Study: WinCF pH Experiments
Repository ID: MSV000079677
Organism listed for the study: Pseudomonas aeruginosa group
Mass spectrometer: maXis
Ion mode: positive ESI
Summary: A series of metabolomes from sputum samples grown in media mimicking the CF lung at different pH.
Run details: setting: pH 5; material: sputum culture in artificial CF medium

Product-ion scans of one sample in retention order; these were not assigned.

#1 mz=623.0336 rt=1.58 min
strong (>30%): 540.0045 623.0312
medium (5-30%): 150.0850 188.0697 190.0787 227.0643 227.0853 249.0585 250.0665 276.8443 286.9331 316.8835 331.9596 361.0296 386.0250 390.1917 418.8656 498.9351 566.1702 583.9021 603.1077 618.9344

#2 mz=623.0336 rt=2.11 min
strong (>30%): 540.0096 623.0296
medium (5-30%): 170.9704 286.9299 312.7079 318.9146 349.9512 364.9458 413.9900 430.9081 467.1816 477.9882 478.0376 478.3803 506.6733 541.0121 558.0258 598.5766 602.0248 616.1733 618.2673 621.1523

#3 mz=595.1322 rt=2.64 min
strong (>30%): 112.0490 152.0562
medium (5-30%): 114.0786 126.0619 127.0474 128.0577 129.0990 135.0289 136.0605 153.0574 155.0844 161.0578 189.0855 191.0622 232.0891 283.1011 305.0469 306.0546 381.1902 385.1123 516.7011 577.2980

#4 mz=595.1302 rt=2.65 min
strong (>30%): 112.0483 136.0598 152.0567
medium (5-30%): 97.0255 127.0474 136.0911 137.0645 146.0578 153.0610 161.0575 192.0738 305.0628 322.1711 357.1313 403.1020 408.1464 455.1907 492.0759 505.0436 508.2453 509.7387 513.2589

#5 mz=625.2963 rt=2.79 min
strong (>30%): 187.1094 622.0255 623.0399
medium (5-30%): 112.0493 127.0898 141.0681 244.1301 268.1295 288.1197 325.1542 357.1785 384.1995 409.1828 436.1312 454.2367 460.7289 479.9946 485.0029 485.2349 498.8952 514.2407 609.0980

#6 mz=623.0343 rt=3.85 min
strong (>30%): 540.0129 623.0308
medium (5-30%): 135.0010 135.1188 159.0927 169.1299 247.1017 291.0117 316.1903 338.1927 355.0266 423.9993 457.9937 475.9962 510.3039 511.0630 516.9940 526.4106 537.9896 570.2072 583.6188 585.0363

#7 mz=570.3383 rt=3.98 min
strong (>30%): 184.0730
medium (5-30%): 105.8707 126.0387 134.0718 168.0768 174.9334 185.0780 195.0798 199.1741 247.0235 293.2098 307.0320 309.0450 316.9613 324.8737 361.0635 410.3133 412.1757 440.8346 474.0940 498.3047 527.1953

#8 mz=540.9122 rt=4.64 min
strong (>30%): 352.9489 354.9438 379.0305 380.0337 381.0317 540.9147
medium (5-30%): 140.1417 152.9981 202.9503 212.0244 243.8780 274.0212 352.9982 353.9487 355.9485 358.2624 379.0809 381.0786 382.0397 384.0511 442.9344 538.9193

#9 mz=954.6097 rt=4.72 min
strong (>30%): 488.2948 489.2921
medium (5-30%): 254.1410 265.1526 294.7604 300.2600 302.9700 378.9454 449.3138 466.3082 468.3315 472.2820 490.3028 491.5868 504.2637 510.2809 610.9139 620.1708 624.2119 670.0753 762.9516 814.2509

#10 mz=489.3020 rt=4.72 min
strong (>30%): 413.2635 470.2844 489.3010
medium (5-30%): 119.0788 121.0631 140.0663 233.1521 245.0963 265.1785 269.1489 273.0995 295.2043 335.7954 346.1199 354.2926 370.9738 374.1469 388.9203 414.2765 429.8353 436.2719 470.3572

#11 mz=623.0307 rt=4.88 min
strong (>30%): 540.0112 541.0081 623.0349
medium (5-30%): 177.1198 223.0178 232.0973 269.1003 286.9669 290.9338 316.9933 370.9857 393.3987 414.0506 420.9840 437.1927 461.0363 475.9756 478.9876 492.0370 529.1554 597.0892 621.4197

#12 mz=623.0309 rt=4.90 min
strong (>30%): 167.8478 184.0733 185.9470 247.9340 289.2887 352.9482 385.2488 475.2036 540.0045 623.0320
medium (5-30%): 105.9957 142.9396 164.9145 193.0614 272.0828 334.9949 348.8591 356.2680 373.8595 415.0549 429.9064 476.0028

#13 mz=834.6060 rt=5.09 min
strong (>30%): 184.0725 426.3249
medium (5-30%): 185.0765 186.0768 195.0937 306.7638 339.2939 355.2608 356.2728 373.2056 373.2690 391.2801 414.8476 417.2804 427.3252 437.1943 438.2199 553.0037 589.0867 593.1367 646.8826 702.8326

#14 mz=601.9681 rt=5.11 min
strong (>30%): 354.9607 356.9599
medium (5-30%): 68.8980 130.0901 133.0863 168.9960 237.7399 289.2986 299.0458 343.0504 354.2745 357.9613 386.8734 427.9505 439.1422 466.0568 473.0304 527.0224 542.9382 543.9080 546.9395 566.3032

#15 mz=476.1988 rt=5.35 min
strong (>30%): 337.2003 338.2095
medium (5-30%): 100.0740 117.0076 129.0557 151.0335 159.1150 177.9432 189.1614 195.9635 227.0999 231.9829 232.9698 275.1696 301.1802 319.1849 320.1871 321.2397 337.2668 339.1983 392.9761 417.1540

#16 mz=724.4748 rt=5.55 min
strong (>30%): 437.1922
medium (5-30%): 438.1950 439.2030
weak (<5%): 130.0514 135.0009 147.0635 196.9724 288.2849 310.2711 310.3079 404.7154 436.9700 438.1196 439.2459 439.9461 440.2004 441.8954 453.1652 454.1686 464.9454 468.8670 542.4843

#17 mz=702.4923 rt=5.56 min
strong (>30%): 184.0724 288.2894
medium (5-30%): 104.1100 289.2908 290.2894
weak (<5%): 120.0869 124.9987 135.0056 173.0246 180.9016 185.0735 186.0985 267.2837 288.2410 289.3379 309.1429 324.0287 347.9050 386.1148 437.1914 438.2065 454.1729

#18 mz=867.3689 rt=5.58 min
strong (>30%): 453.1679 454.1710
medium (5-30%): 437.1969 453.2394 455.1733
weak (<5%): 205.0862 217.0674 249.1369 268.2563 312.2859 372.8908 406.3327 440.2296 450.7521 452.1628 454.2491 456.1690 456.9094 550.3845 633.0489 805.2236 829.0260

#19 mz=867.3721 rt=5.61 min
strong (>30%): 453.1675
medium (5-30%): 454.1706 455.1689
weak (<5%): 363.8758 437.1940 456.1675

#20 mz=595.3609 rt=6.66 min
strong (>30%): 149.0229 301.1390 317.2095 318.2115
medium (5-30%): 133.0825 164.9298 164.9834 177.1156 184.0705 205.0840 224.0970 257.7766 277.2120 279.1591 317.1188 319.2248 319.2679 322.2462 339.1846 343.2163 389.0897 434.3236

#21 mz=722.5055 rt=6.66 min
strong (>30%): 133.0847 184.0703 578.5202
medium (5-30%): 117.0918 131.0691 147.0782 165.0899 177.1122 185.0763 193.1277 247.1991 248.2063 248.2564 265.1634 291.2319 335.2571 344.2003 353.1718 361.2719 422.2635 542.4927 666.4854

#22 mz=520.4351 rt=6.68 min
strong (>30%): 184.0730 242.2835
medium (5-30%): 86.8663 104.1036 124.9971 133.1000 140.0665 143.1059 149.0284 185.0831 211.0677 243.2861 256.2944 268.2760 341.3027 365.9871 381.2480 518.3828
weak (<5%): 194.9995 241.1048 243.1555 377.2645

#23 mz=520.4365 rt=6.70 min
strong (>30%): 184.0728 242.2839
medium (5-30%): 69.8999 104.1080 147.0855 243.2874 284.9671 301.1399 341.2929 344.1007 504.3586 506.3603 518.3745
weak (<5%): 144.8711 162.0551 177.1226 204.2618 240.0967 251.1967 295.1912 337.9264 341.3701

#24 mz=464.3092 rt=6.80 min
strong (>30%): 294.3177 337.1668 464.3041
medium (5-30%): 96.0881 118.9643 123.0797 133.0843 163.0057 163.0362 171.0618 174.0962 184.0743 193.9576 203.1245 264.2739 284.2130 312.3817 320.2941 363.1564 375.2333 397.2650 427.3430

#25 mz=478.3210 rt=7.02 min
strong (>30%): 478.3228
medium (5-30%): 107.0501 107.0748 109.1146 122.1043 145.0576 148.9790 163.1119 173.1267 175.1044 183.8978 193.1551 220.0415 226.9476 236.8854 269.2471 301.0635 322.1638 339.3198 460.3835 464.2002 475.3503

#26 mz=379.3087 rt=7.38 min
strong (>30%): 379.3079
medium (5-30%): 95.0520 109.0626 122.0581 178.1608 182.0767 184.0765 195.0603 208.2151 228.9822 231.2136 243.0746 264.1599 279.1908 306.2347 310.3042 311.2784 327.2067 337.2048 341.1490 350.1590 363.7577

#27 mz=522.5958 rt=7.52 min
strong (>30%): 522.5964
medium (5-30%): 118.0851 119.0939 133.0837 139.0166 139.1080 162.0471 166.1031 184.0746 199.0728 210.1095 233.1549 233.1792 239.0744 270.3116 271.3152 279.1507 290.0659 352.3531 375.3048 383.4315 385.3763

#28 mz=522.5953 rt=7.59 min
strong (>30%): 522.5926
medium (5-30%): 124.0091 131.1027 153.1637 164.9291 178.9866 182.1572 229.1111 257.2682 265.1035 270.3153 278.1780 286.3130 294.1594 295.2719 301.1487 328.2315 369.1451 383.3471 384.3579 493.3017 519.4451

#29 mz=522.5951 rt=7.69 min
strong (>30%): 522.5956
medium (5-30%): 137.1248 156.9760 170.1135 175.1147 185.0369 187.1520 219.1781 239.1576 264.2664 270.2752 270.3120 271.2827 279.1442 317.2797 339.2973 375.7943 383.3525 397.2913 405.2912 419.4106 449.3096

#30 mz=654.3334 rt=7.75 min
strong (>30%): 581.2454 637.3090 638.3132
medium (5-30%): 123.0905 127.1281 159.0227 249.1059 253.1727 264.2712 332.7791 349.2112 363.2771 372.2851 393.0848 433.1505 513.0293 525.1833 528.3011 555.3818 582.2470 583.2535 639.3157

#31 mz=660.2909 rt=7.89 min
strong (>30%): 660.2931
medium (5-30%): 119.0877 126.0746 130.0993 132.1021 144.0659 185.0751 200.1012 291.2325 321.1942 323.1816 329.1338 341.3222 364.3272 379.3602 421.3269 458.3770 489.2985 531.2795 583.2334 590.5695 640.3013

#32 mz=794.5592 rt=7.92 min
strong (>30%): 184.0719 617.5058
medium (5-30%): 185.0742 206.0898 267.2613 278.2204 310.3048 370.2704 393.1980 404.2163 492.4167 495.4038 535.4341 617.5166 618.5078 635.5202 636.5323 637.5441 651.5425 737.6567 791.6064 792.5695

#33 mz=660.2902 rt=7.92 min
strong (>30%): 109.0296 660.2888
medium (5-30%): 119.0812 132.1021 134.0881 184.0747 185.0670 215.0866 257.2566 276.2001 277.2152 281.1345 363.2892 375.2790 397.3675 431.3087 456.3451 477.3421 523.5601 583.2594 584.2440 587.3231

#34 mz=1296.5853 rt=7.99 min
strong (>30%): 637.3025 638.3090 639.3110 655.3314 659.2880 660.2914
medium (5-30%): 467.3793 492.8797 637.5486 639.4121 639.4473 640.3217 654.3320 656.3406 659.4210 660.3694 661.2932 1055.2690 1057.6073 1101.4027 1124.9867 1270.8649

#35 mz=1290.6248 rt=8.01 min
strong (>30%): 637.3012 638.3078 654.3287
medium (5-30%): 123.0990 557.6689 581.2386 582.2550 637.4057 638.5417 641.7857 650.4360 654.4320 655.3320 659.2856 758.5649 762.5779 782.5510 811.6434 840.6500 886.4960 1043.2001 1067.4868

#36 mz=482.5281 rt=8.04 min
strong (>30%): 482.5262
medium (5-30%): 108.1014 140.0696 154.9354 155.0095 173.1369 177.1116 184.0782 189.1561 209.1340 215.0394 226.2544 240.2621 244.1760 254.2813 258.2760 317.2053 337.2061 341.2958 363.3179 375.2742 464.5143

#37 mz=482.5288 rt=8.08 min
strong (>30%): 482.5278
medium (5-30%): 103.0387 126.0877 129.1349 132.1018 159.1126 184.0701 185.0855 213.1605 224.0637 225.1958 254.2812 258.2782 258.3060 259.2782 268.2984 291.2014 463.4229 464.5272 465.5282 480.4035 480.4557

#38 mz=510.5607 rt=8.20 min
strong (>30%): 510.5607
medium (5-30%): 131.0896 184.0704 254.2818 257.2491 268.3003 271.1292 282.3094 286.3076 395.3518 489.4214 492.5558 493.5570
weak (<5%): 97.0999 98.9815 131.1078 237.2160 239.2337 255.2802 283.3229 339.3784 507.3626

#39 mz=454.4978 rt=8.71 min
strong (>30%): 454.4970
medium (5-30%): 157.0760 165.1136 167.1428 184.0732 186.2208 191.1767 197.1205 198.2189 203.2261 226.2540 230.2496 254.2820 255.2790 258.2772 282.3182 308.3190 339.4118 340.3094 422.4335 436.4902 437.4889

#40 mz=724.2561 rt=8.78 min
strong (>30%): 184.0714 683.2322 685.2311
medium (5-30%): 95.0849 99.0940 102.1246 145.9998 185.0739 204.0851 205.1856 264.2662 308.3495 320.2856 378.7864 414.3046 435.2963 448.3491 648.3842 684.2388 685.3305 686.2394 720.5881

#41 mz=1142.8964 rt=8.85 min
strong (>30%): 522.5953 523.5964
medium (5-30%): 473.3622 520.4203 520.6108 521.5955 522.3857 523.3841 524.6037 783.5755 1075.0726
weak (<5%): 464.5163 494.4819 519.3585 523.3130 523.6630 524.7100 643.3028 756.5690 773.5904 811.5922 834.5917

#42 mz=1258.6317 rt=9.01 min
strong (>30%): 621.3085
medium (5-30%): 622.3110 623.3126 638.3372 643.2874
weak (<5%): 204.0963 565.2485 621.2010 624.3157 640.3423 734.5641 761.5726 763.5927 783.5677 841.5884 1054.8452

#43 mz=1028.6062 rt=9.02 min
strong (>30%): 405.2985 408.2332 413.2721 621.3086 622.3044 643.2872
medium (5-30%): 109.1004 184.0678 264.2702 404.4745 405.2187 407.2765 409.3947 410.4723 521.5114 536.4916 566.2490 623.3173 638.3398 643.4476 782.5609 844.6186

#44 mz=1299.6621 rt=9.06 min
strong (>30%): 679.3608 680.3618
medium (5-30%): 446.3570 535.8893 675.5038 675.5391 676.5076 677.5297 681.3646 681.4960 733.5745 735.6542 760.5892 761.5899 786.5992 787.5971 788.6315 789.6078 818.6991 851.5503 876.6584 1276.5894

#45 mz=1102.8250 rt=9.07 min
strong (>30%): 482.5291 483.5325
medium (5-30%): 184.0730 249.1495 272.1349 394.2625 477.3510 479.3187 479.4285 481.2811 483.3494 483.3888 578.2432 621.3105 623.3337 643.2795 644.3044 674.6014 772.5858 785.5522 806.5556 831.5694

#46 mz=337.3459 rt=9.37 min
strong (>30%): 88.0748 95.0833 125.1124 137.1345 152.1158 166.1678 184.2163 189.1321 236.0972 251.0740 254.1449 255.1664 263.1213 268.2905 284.2999 296.1554 305.0609 309.9200 312.3253 317.7270 321.3264 335.3190

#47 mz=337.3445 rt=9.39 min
strong (>30%): 94.0412 130.1238 137.0875 141.0916 144.1539 149.1269 151.1485 155.1038 189.1124 237.1207 238.0737 244.1605 254.1418 255.1338 268.1910 277.2113 296.1583 297.1474 298.3055 317.2691 318.1761 335.3018

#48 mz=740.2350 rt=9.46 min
strong (>30%): 184.0736 599.5014 699.2108 700.2102 701.2064
medium (5-30%): 141.0871 185.0771 186.0801 313.2672 363.2543 391.3239 411.4783 454.5016 482.5286 537.5229 556.5032 578.5401 601.5203 603.5347 681.4863 700.0275 718.2341

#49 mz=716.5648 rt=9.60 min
strong (>30%): 184.0717
medium (5-30%): 107.0829 125.0120 151.1445 185.0743 252.2641 264.2679 265.2758 272.2505 282.2761 506.6147 518.4899 519.4916 520.5046 536.5033 536.6210 538.5167 575.4957 576.5032 577.5186 578.5234 698.5718

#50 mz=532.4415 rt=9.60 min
strong (>30%): 124.0891 125.1276 140.1417 147.1142 153.0928 164.9883 184.0767 204.0797 247.1985 258.9456 268.3051 284.2991 315.9075 341.2887 398.3541 412.3801 442.3593 463.3951 472.4161 487.4265 493.4001 516.4155

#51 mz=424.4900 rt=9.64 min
strong (>30%): 424.4910
medium (5-30%): 95.0857 109.0696 126.0842 127.1131 133.0894 135.1174 137.1535 149.1280 158.0799 169.1569 174.1126 179.1372 184.0830 254.2538 263.1676 276.2644 322.1444 367.3584 377.2591 391.3523 422.4716

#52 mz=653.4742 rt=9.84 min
strong (>30%): 264.2659 653.4792
medium (5-30%): 109.0647 118.0853 123.1190 133.0875 177.1092 243.2174 253.2705 254.2807 258.2759 259.2849 265.2683 282.2757 319.2589 336.3274 337.2686 352.3500 410.4665 487.0494 503.7332 538.5820

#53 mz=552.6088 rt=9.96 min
strong (>30%): 254.2831 282.3157 283.3340 464.5161 492.5510 510.5664 536.5793 550.6267 552.6086
medium (5-30%): 63.0282 121.0967 170.1950 226.2471 253.1169 265.2482 267.2870 280.2731 386.2889 443.4537 493.5565 511.5617 549.5851

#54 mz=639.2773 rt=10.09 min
strong (>30%): 279.1122 335.1782
medium (5-30%): 147.0204 157.1043 159.0881 187.1117 189.1648 213.1640 215.1436 223.0512 223.0924 241.0649 271.2015 277.1459 279.1553 280.1172 282.2775 286.3189 395.0496 451.1878 509.1808 510.5744

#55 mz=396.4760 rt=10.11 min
strong (>30%): 200.2291 394.4020 396.4766
medium (5-30%): 98.9938 102.1054 121.1223 130.1452 141.0933 142.1448 172.1931 176.0966 214.2482 217.2279 224.1530 228.2634 257.3057 266.3224 284.3331 326.1513 327.3084 353.2226 378.3161

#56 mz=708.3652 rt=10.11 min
strong (>30%): 184.0982 667.3322
medium (5-30%): 59.9122 132.1189 151.1339 185.1004 205.1453 253.1808 291.2677 291.3017 310.1709 341.4082 423.4389 432.2301 453.4708 538.6663 538.6977 539.6722 566.5884 668.3374 669.3303 704.8956

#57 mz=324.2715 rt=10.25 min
strong (>30%): 324.2722
medium (5-30%): 99.0137 136.1102 142.0715 182.0888 186.2187 196.1205
weak (<5%): 116.0620 123.0887 136.0522 138.1049 140.1118 153.0542 167.8637 173.1353 211.1205 238.1670 264.2711 270.1296 278.2730 299.0298 322.3007

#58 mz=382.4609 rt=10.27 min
strong (>30%): 158.1774 382.4605
medium (5-30%): 109.0810 109.1184 121.1207 130.1412 140.1625 147.9185 156.1613 159.1817 172.1952 186.2132 188.1470 218.1821 219.2081 243.1577 245.1893 280.1438 282.2105 289.2639 296.3668 339.2533

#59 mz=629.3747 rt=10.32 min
strong (>30%): 629.3766
medium (5-30%): 124.0862 264.2746 286.3152 317.2087 373.2382 575.5040
weak (<5%): 108.0545 133.0822 135.1155 143.1636 161.1334 177.1259 279.2521 329.2540 338.3442 363.1798 583.5303 586.3138 587.3877 627.5241 627.5393

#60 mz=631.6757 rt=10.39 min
strong (>30%): 631.6743
medium (5-30%): 111.1326 161.1771 166.1391 177.1555 179.1431 218.0281 261.1823 261.2947 277.2924 321.3517 337.3669 338.3682 353.3004 362.3790 370.3282 482.6776 511.7172 539.6511 595.6366 629.5768 629.7513
